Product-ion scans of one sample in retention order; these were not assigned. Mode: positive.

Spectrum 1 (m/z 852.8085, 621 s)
strong (>30%): 552.500 553.506 554.511 577.511 578.513 579.518
medium (5-30%): 550.491 551.495 555.518 576.504 580.527 581.531
weak (<5%): 575.505 606.553 835.763

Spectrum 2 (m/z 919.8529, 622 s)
strong (>30%): 613.893 614.896 615.900 919.852
medium (5-30%): 88.113

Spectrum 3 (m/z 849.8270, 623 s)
strong (>30%): 550.492 551.504 552.507 575.504 576.507 578.523
medium (5-30%): 549.489 577.520 604.539 832.753
weak (<5%): 313.274 548.475

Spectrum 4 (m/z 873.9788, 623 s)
strong (>30%): 575.503 577.519 601.519
medium (5-30%): 603.535 857.762
weak (<5%): 263.237 573.489 839.752

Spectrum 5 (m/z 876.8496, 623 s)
strong (>30%): 575.504 576.507 577.511 578.522 579.525 601.520 602.523 603.526 859.768
medium (5-30%): 263.237 264.241 604.540 605.541 841.760 873.996
weak (<5%): 265.251 313.274 314.278 339.289 574.491

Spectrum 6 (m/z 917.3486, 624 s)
strong (>30%): 612.885 613.892 917.347
medium (5-30%): 611.881 614.898
weak (<5%): 914.415

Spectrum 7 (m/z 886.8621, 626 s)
strong (>30%): 565.519 587.501 589.519 601.518 868.853
medium (5-30%): 203.176 264.271 269.227 287.239 563.510 575.504 577.519 585.486 599.503 604.612 606.611 612.610 613.525 615.535 627.529 630.619 869.766

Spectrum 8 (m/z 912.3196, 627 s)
strong (>30%): 591.533 894.865 912.317
medium (5-30%): 264.267 565.519 607.851 608.857 609.863 610.875 611.878 612.883 613.520 614.624 625.519 895.766
weak (<5%): 287.235 589.518 611.506 613.889 627.535 639.536 905.751

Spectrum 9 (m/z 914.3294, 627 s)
strong (>30%): 914.328
medium (5-30%): 609.866 610.872 611.878 612.884 895.865 896.870
weak (<5%): 264.266 265.269 591.533 592.538 593.540 601.516 608.860 613.891 615.531 615.627 617.549 626.525 632.632 634.647 897.783

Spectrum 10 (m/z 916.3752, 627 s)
strong (>30%): 611.880 612.886 613.892
medium (5-30%): 610.869
weak (<5%): 614.898

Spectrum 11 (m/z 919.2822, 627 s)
strong (>30%): 613.892 614.897
medium (5-30%): 615.900
weak (<5%): 603.537 612.887

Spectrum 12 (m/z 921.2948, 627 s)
strong (>30%): 88.111 613.887 614.901 615.898 616.903
medium (5-30%): 577.523 578.524 605.554 633.871

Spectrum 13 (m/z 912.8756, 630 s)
strong (>30%): 591.538 632.637 894.864
medium (5-30%): 264.269 287.239 565.525 589.524 611.517 613.521 614.627 615.535 625.524 627.537 630.626 639.531 830.744 895.791
weak (<5%): 203.180 269.228 593.555 612.612 830.710

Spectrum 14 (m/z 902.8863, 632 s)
strong (>30%): 603.534
medium (5-30%): 601.518 605.546 629.549 885.792
weak (<5%): 265.253 577.520 580.537 581.541

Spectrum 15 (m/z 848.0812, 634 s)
strong (>30%): 549.487 575.500 577.510
medium (5-30%): 547.462 548.453 550.496 550.508 551.503 573.467 574.477 574.505 576.501 603.547 830.845
weak (<5%): 551.536 578.528

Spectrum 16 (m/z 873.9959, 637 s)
strong (>30%): 575.500 576.494 576.515 591.547 599.508 600.513 601.516 856.768
medium (5-30%): 573.483 574.477 574.603 575.523 576.539 577.504 577.524 578.508 602.522 602.536 603.543 856.730 856.862 870.759

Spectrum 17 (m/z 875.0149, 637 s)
strong (>30%): 575.505 577.521 601.519
medium (5-30%): 603.534 857.756
weak (<5%): 576.515 602.529

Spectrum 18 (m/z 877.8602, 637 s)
strong (>30%): 576.508 577.519 578.522 580.539 603.535 604.538
medium (5-30%): 575.505 579.535 606.553 860.781
weak (<5%): 265.252 605.549 875.006

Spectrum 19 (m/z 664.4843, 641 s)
strong (>30%): 369.354
medium (5-30%): 496.260 552.335 607.406 608.373 608.401 647.590 664.483
weak (<5%): 219.209 367.332 440.207 629.535 646.569

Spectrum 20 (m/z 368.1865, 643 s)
strong (>30%): 88.113 89.116
medium (5-30%): 90.118 146.102 201.159 255.213 351.249
weak (<5%): 102.095 131.082 132.085 136.116 156.104 159.118 173.128 199.149

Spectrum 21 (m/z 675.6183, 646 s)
strong (>30%): 675.611
medium (5-30%): 184.074 273.254 369.346 369.367 616.182 640.620 640.654 657.647 658.523
weak (<5%): 81.069 135.120 145.100 149.130 467.382

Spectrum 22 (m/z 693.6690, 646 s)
strong (>30%): 369.352 370.356

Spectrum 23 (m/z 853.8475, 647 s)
strong (>30%): 551.503 552.507 579.535 580.538

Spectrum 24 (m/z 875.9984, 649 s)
strong (>30%): 575.505 576.505 577.521 578.517 601.518 602.520
medium (5-30%): 603.529 604.542 858.763
weak (<5%): 605.570 840.737 858.878

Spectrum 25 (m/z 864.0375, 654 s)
strong (>30%): 563.536 564.543 589.555 590.560
medium (5-30%): 566.559 577.519 578.522 592.575 604.541 846.798
weak (<5%): 591.573 603.536

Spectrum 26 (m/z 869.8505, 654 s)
strong (>30%): 580.539 581.542 582.543
medium (5-30%): 579.537

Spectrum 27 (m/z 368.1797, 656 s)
strong (>30%): 88.113 89.115
medium (5-30%): 90.121 368.177
weak (<5%): 119.087 307.921

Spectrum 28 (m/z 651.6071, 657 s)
strong (>30%): 369.350 651.610
medium (5-30%): 363.329
weak (<5%): 81.073 121.098 189.158 229.189 233.233 243.199 243.213 243.221 251.191 259.242 273.256 285.277 287.270 349.301 375.334 633.648 649.552

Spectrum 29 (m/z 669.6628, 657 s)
strong (>30%): 369.352 370.355

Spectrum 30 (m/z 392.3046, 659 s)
strong (>30%): 149.023 150.026
medium (5-30%): 167.033 168.036 280.164
weak (<5%): 279.159

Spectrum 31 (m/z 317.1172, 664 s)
strong (>30%): 317.115
medium (5-30%): 88.113 256.962
weak (<5%): 282.254

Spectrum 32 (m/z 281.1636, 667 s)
strong (>30%): 149.023 150.026 151.028
medium (5-30%): 206.087 207.091 281.167
weak (<5%): 121.029 122.033 205.085

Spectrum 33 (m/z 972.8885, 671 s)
strong (>30%): 972.895
medium (5-30%): 601.521 673.616 675.632
weak (<5%): 575.501 577.517 603.541 629.556 671.594 672.598 687.632 699.632 701.651 914.823 954.974 955.876 955.970 969.783

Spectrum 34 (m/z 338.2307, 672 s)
strong (>30%): 59.062 338.226
medium (5-30%): 60.065 60.083 149.021 279.161 321.200 321.315
weak (<5%): 83.086 321.159

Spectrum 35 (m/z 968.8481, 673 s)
strong (>30%): 669.614 671.632 951.867
medium (5-30%): 601.524 603.532 669.555 671.583 695.606 951.931

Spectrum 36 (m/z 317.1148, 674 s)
strong (>30%): 317.116
medium (5-30%): 256.967
weak (<5%): 88.115 98.980 256.885 258.245 282.073 300.135

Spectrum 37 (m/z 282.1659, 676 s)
strong (>30%): 149.025 150.027 151.027 152.031
medium (5-30%): 88.109 180.977 207.089 208.096
weak (<5%): 102.127 123.029

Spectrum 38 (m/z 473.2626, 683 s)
strong (>30%): 413.268 473.263
medium (5-30%): 59.062
weak (<5%): 88.112 195.073 211.000 301.142 357.148 368.961 368.991 378.917 386.308 386.331 390.972 413.047 413.293 414.270 417.155 454.961

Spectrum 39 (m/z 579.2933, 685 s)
strong (>30%): 301.141
medium (5-30%): 579.295

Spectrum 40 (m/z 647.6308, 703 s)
strong (>30%): 647.636
weak (<5%): 291.105 309.341 347.170 441.288 543.907 569.826 587.886 645.538

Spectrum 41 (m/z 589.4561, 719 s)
strong (>30%): 589.464
medium (5-30%): 59.062
weak (<5%): 311.191 413.271 529.153

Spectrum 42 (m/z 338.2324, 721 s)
strong (>30%): 59.063
medium (5-30%): 60.065 60.083 149.022 303.303 321.316
weak (<5%): 88.111 205.087 226.996 256.260 278.942 279.052 279.154 280.098

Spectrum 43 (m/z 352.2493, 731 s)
strong (>30%): 74.097 352.248

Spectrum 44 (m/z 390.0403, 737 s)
strong (>30%): 88.113 149.023 355.244 355.284 373.314
medium (5-30%): 129.060 167.033 276.893 312.931 313.270 327.938 329.919 329.957 330.022 330.240 349.067 355.079 373.198 373.227 373.250 373.272 373.291

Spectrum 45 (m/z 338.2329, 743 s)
strong (>30%): 59.062 60.083
medium (5-30%): 60.065 149.024 279.161 321.314
weak (<5%): 88.113

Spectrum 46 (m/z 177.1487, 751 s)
strong (>30%): 59.051 98.975 119.027 149.022
medium (5-30%): 54.989 56.968 65.038 99.982 101.095 102.023 117.094 121.026 131.086 134.093 136.073 142.095 159.032 159.078 159.126 161.107
weak (<5%): 118.085 135.970

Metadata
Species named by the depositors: Homo sapiens
This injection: clinical group: Diabetic; method: reversed-phase LC-MS QTOF positive mode; neuropathy: Neuropathy
Dataset: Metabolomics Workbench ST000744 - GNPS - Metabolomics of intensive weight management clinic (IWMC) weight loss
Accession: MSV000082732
